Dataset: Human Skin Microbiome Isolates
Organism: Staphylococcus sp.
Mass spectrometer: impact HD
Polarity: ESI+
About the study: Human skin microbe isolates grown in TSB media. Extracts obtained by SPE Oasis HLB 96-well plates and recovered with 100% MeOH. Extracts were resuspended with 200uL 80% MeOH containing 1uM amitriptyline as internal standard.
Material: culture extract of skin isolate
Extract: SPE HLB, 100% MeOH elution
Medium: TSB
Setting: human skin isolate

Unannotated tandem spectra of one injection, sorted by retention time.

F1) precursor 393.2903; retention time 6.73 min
main peaks (10-100%): m/z 149.000,150.003,393.287
other peaks (0-10%): m/z 391.196

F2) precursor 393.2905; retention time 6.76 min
main peaks (10-100%): m/z 149.001,393.287
other peaks (0-10%): m/z 167.012,150.004,391.289,391.196,184.874

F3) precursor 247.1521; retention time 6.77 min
main peaks (10-100%): m/z 124.062,148.063,165.093
other peaks (0-10%): m/z 107.032,125.066,120.055,154.052,83.029,189.096,149.064,166.095,65.999

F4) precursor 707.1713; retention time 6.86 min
main peaks (10-100%): m/z 707.170,194.984
other peaks (0-10%): m/z 537.484,704.459,356.064,509.450,355.061,361.014,225.041,357.058,510.460,299.246,538.492,284.996,195.989,703.448,299.048,286.996,359.017,358.058,431.072,705.496,341.259,111.088,226.030,301.053,511.465,532.446,705.452,362.017,311.245,73.014,227.029,110.078,359.060

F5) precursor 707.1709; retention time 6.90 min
main peaks (10-100%): m/z 707.169,194.984
other peaks (0-10%): m/z 357.061,355.058,537.483,356.062,361.018,223.046,224.047,358.058,299.054,510.458,360.020,225.028,301.047,284.997,359.020,73.013,362.020,300.050,431.080,299.249,227.024,195.989,373.091,341.008,430.090,286.997,286.001,371.097,509.448,372.097,342.010,226.037,703.450,429.082

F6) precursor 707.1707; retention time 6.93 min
main peaks (10-100%): m/z 707.171,194.985
other peaks (0-10%): m/z 356.061,357.058,355.061,361.017,223.047,359.023,301.047,537.488,300.051,225.028,299.051,510.457,284.994,358.059,431.081,225.047,704.456,373.089,195.986,286.994,360.024,509.450,282.036,372.092,109.074,224.049,703.444,198.956,286.003,73.013,371.098,123.092,149.021,607.393

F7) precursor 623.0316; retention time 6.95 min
main peaks (10-100%): m/z 540.004,623.032,477.985,558.016,475.990,393.963,455.984,413.972,415.966,331.944,541.008
other peaks (0-10%): m/z 351.954,457.978,289.930,353.946,333.940,290.916,329.948

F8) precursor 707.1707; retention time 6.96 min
main peaks (10-100%): m/z 194.985,707.170,537.487,510.455
other peaks (0-10%): m/z 509.455,704.462,551.328,495.262,195.987,703.454,196.989,496.260,356.060,705.464,299.248,607.395,299.046,357.055,437.192,461.223,285.227,532.450,151.126,359.020,523.469,535.467,663.468,225.048,538.490,405.338,664.458,176.970,109.074,419.216,300.250,361.021

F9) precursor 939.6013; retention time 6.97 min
main peaks (10-100%): m/z 939.599
other peaks (0-10%): m/z 937.585,472.240,873.567,937.663,527.301,471.227,739.453

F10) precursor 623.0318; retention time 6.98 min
main peaks (10-100%): m/z 540.004,623.032,477.986,558.015,393.964,475.990,455.985,415.966,413.971,331.944
other peaks (0-10%): m/z 541.005,351.951,289.931,457.980,329.950,290.916,269.924,395.960,287.937,353.947

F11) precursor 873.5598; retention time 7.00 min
main peaks (10-100%): m/z 873.560
other peaks (0-10%): m/z 194.985,703.446,509.451,725.431,739.431,704.458

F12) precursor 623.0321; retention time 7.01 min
main peaks (10-100%): m/z 623.031,540.004,477.985,558.014,393.964,475.990,455.983,331.944,413.971,415.968
other peaks (0-10%): m/z 351.951,541.008,289.932,353.947,457.982,395.960,329.948,373.957,269.924

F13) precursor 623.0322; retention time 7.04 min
main peaks (10-100%): m/z 623.032,540.005,477.986,558.016,475.989,393.964,455.983,413.972,415.966,541.008
other peaks (0-10%): m/z 331.944,351.951,289.931,457.980,373.958,269.924,353.949,290.916

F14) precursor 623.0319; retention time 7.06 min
main peaks (10-100%): m/z 540.004,623.031,477.985,558.016,393.964,475.992,455.983,413.970,415.967,331.944
other peaks (0-10%): m/z 351.952,541.007,289.932,457.979,269.923,373.956,290.915,333.940,291.928,353.947,329.948,287.936,125.966

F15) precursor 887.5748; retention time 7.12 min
main peaks (10-100%): m/z 887.574
other peaks (0-10%): m/z 717.473,645.350,194.985,198.956,725.443,739.465,646.345,718.476,369.258,299.244,419.211,725.518

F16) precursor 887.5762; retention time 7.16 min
main peaks (10-100%): m/z 887.573
other peaks (0-10%): m/z 717.469,194.984,725.438,718.471,739.457,198.954,523.460,190.882

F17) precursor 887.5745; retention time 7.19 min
main peaks (10-100%): m/z 887.575
other peaks (0-10%): m/z 717.467,194.984,419.207,631.343,718.476,725.432,229.140,685.436,227.190,739.446,509.454,645.347,740.458

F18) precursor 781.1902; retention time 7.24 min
main peaks (10-100%): m/z 781.189,355.062,357.058,356.062
other peaks (0-10%): m/z 299.051,361.017,359.021,300.052,223.048,360.022,301.049,373.092,372.093,284.997,371.092,286.997,358.062,430.087,224.049,523.472,285.995,431.085,167.035,149.021,725.431,417.029,105.041,607.394,726.441,429.085,281.040,374.074,445.118,343.008,551.348,432.080

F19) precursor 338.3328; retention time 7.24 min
main peaks (10-100%): m/z 256.251,338.333,134.071,163.049,95.054,135.093,88.046,186.164

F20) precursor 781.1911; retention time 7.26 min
main peaks (10-100%): m/z 781.190,355.062,357.058
other peaks (0-10%): m/z 356.061,299.050,359.021,223.047,361.019,360.020,284.997,300.052,301.048,373.090,225.029,431.080,371.090,224.048,286.997,372.095,429.084,430.084,281.037,341.007,149.021,358.061,725.434,167.036,359.059,446.116,266.986,362.016,105.043,375.079,447.108,285.999,607.386

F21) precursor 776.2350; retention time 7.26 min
main peaks (10-100%): m/z 355.061,299.051,356.062,359.019,223.048,371.092,429.083,284.999,357.059,281.039,300.052,225.027,360.019,297.072,430.086,445.116,341.010,372.091
other peaks (0-10%): m/z 373.089,167.035,194.983,73.015,149.022,224.046,301.047,286.000,298.074,415.036,239.077,282.043,361.017,503.109,266.987,431.086,447.108,416.033

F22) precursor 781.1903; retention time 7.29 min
main peaks (10-100%): m/z 781.193,356.061,355.062,357.060
other peaks (0-10%): m/z 299.052,223.047,359.019,361.017,301.048,167.034,300.053,360.022,285.000,373.089,371.091,285.998,224.046,431.078,149.022,282.041,225.040,372.092,281.038,725.434,430.082,302.051,358.061,551.326,226.026,362.014,429.083,286.996,124.059,416.031,227.023,283.256

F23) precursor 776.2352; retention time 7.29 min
main peaks (10-100%): m/z 355.062,299.051,356.063,359.019,223.048,371.093,357.058,429.084,284.998,225.028,430.082,372.094,281.041,194.986,341.010,360.022
other peaks (0-10%): m/z 266.986,297.074,373.080,445.112,300.050,361.019,167.033,286.000,149.021,415.031,224.047,773.530,358.057,343.008,342.010,298.066,91.029,282.036,73.013,431.088

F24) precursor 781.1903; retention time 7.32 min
main peaks (10-100%): m/z 781.193,122.071,357.058,105.042,355.065,725.441,299.047,301.052,607.402,361.021,551.327,184.055,726.434
other peaks (0-10%): m/z 663.448,523.471,124.061,358.059,495.268,225.027,356.057,198.957,342.009,371.089,373.094,430.080,360.017

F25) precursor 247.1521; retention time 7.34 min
main peaks (10-100%): m/z 124.062,148.064,107.032,165.093
other peaks (0-10%): m/z 125.065,83.028,120.055,154.050,189.095,149.066,98.031,103.024

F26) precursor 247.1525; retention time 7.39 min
main peaks (10-100%): m/z 124.061,148.064,165.093
other peaks (0-10%): m/z 120.055,107.032,125.063,154.050,189.094,66.000

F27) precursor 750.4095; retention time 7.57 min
main peaks (10-100%): m/z 709.382,711.381,710.384,712.386
other peaks (0-10%): m/z 198.957,713.384,80.917,693.363,194.988,747.544,694.357,184.869,710.309

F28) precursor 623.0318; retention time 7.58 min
main peaks (10-100%): m/z 623.032,540.004,477.986,558.015,393.964,475.991,455.981,413.972,415.966,331.944
other peaks (0-10%): m/z 541.004,351.951,457.980,290.915,373.957,289.930,395.959,353.946,291.929,478.979

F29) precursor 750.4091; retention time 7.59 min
main peaks (10-100%): m/z 709.383,711.383,710.386,712.384
other peaks (0-10%): m/z 713.394,750.415,194.982,579.458,196.980,693.349,714.397,694.342

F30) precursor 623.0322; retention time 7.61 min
main peaks (10-100%): m/z 540.004,623.033,477.985,558.016,393.965,475.990,455.982,413.970,415.966,541.008,331.945
other peaks (0-10%): m/z 351.951,289.933,457.978,287.935,269.924,395.961,373.957,353.947,329.948,290.916,291.928

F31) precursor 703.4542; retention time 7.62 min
main peaks (10-100%): m/z 194.984,703.455,509.452,510.456
other peaks (0-10%): m/z 531.439,511.459,176.969,196.982,109.074,195.990,115.060,211.186,355.060,359.020,142.922,701.557,120.062,285.237,360.017,371.095,536.484

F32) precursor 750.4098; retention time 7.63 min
main peaks (10-100%): m/z 709.382,711.382,710.385,712.386
other peaks (0-10%): m/z 580.465,713.393,579.459,198.955,693.351,747.518,750.411,309.266,216.922,694.361,695.347

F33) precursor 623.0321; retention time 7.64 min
main peaks (10-100%): m/z 540.004,623.032,477.985,558.016,393.964,455.982,475.991,415.967,413.970,331.944
other peaks (0-10%): m/z 541.005,351.951,289.932,457.980,329.949,269.923,291.927,125.966,395.961,287.937

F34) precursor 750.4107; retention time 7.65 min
main peaks (10-100%): m/z 709.383,711.381,710.387,712.386
other peaks (0-10%): m/z 713.386,198.957,194.986,654.419,750.413,579.459,693.353,283.263,694.351,653.323

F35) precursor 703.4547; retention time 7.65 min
main peaks (10-100%): m/z 194.985,509.456,703.463
other peaks (0-10%): m/z 510.458,195.989,671.383,176.974,701.406,137.108,109.074,537.493,165.031,171.041,701.582,531.424,355.055,196.985,139.084

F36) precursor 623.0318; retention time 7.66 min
main peaks (10-100%): m/z 540.004,623.031,477.986,558.014,475.989,393.964,455.984,415.967,413.971,331.944
other peaks (0-10%): m/z 541.004,351.950,289.932,395.960,353.947,457.981,559.019,311.936,290.916,373.955,391.967,329.950

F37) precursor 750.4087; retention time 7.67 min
main peaks (10-100%): m/z 709.382,711.381,710.384,712.383
other peaks (0-10%): m/z 579.455,198.956,713.381,693.358,695.367,747.567,694.355,216.968

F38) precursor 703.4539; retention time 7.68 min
main peaks (10-100%): m/z 194.984,703.453,509.453
other peaks (0-10%): m/z 510.458,532.442,355.060,196.982,285.000,171.042,701.570,176.972,195.990,535.463,345.161,511.460

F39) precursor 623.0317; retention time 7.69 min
main peaks (10-100%): m/z 540.004,623.032,477.986,558.016,393.964,475.989,455.983,413.972,415.967,331.943
other peaks (0-10%): m/z 541.006,351.953,289.932,457.978,353.948,416.954,373.955,287.934,291.927,395.958,391.967,269.922

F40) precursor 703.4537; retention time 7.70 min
main peaks (10-100%): m/z 194.984,703.451,509.453
other peaks (0-10%): m/z 510.454,195.986,176.972,81.039,196.978,283.250,212.044,531.449,230.052,355.061,607.386,701.394,311.286,602.479,549.444,495.254,211.186,535.470
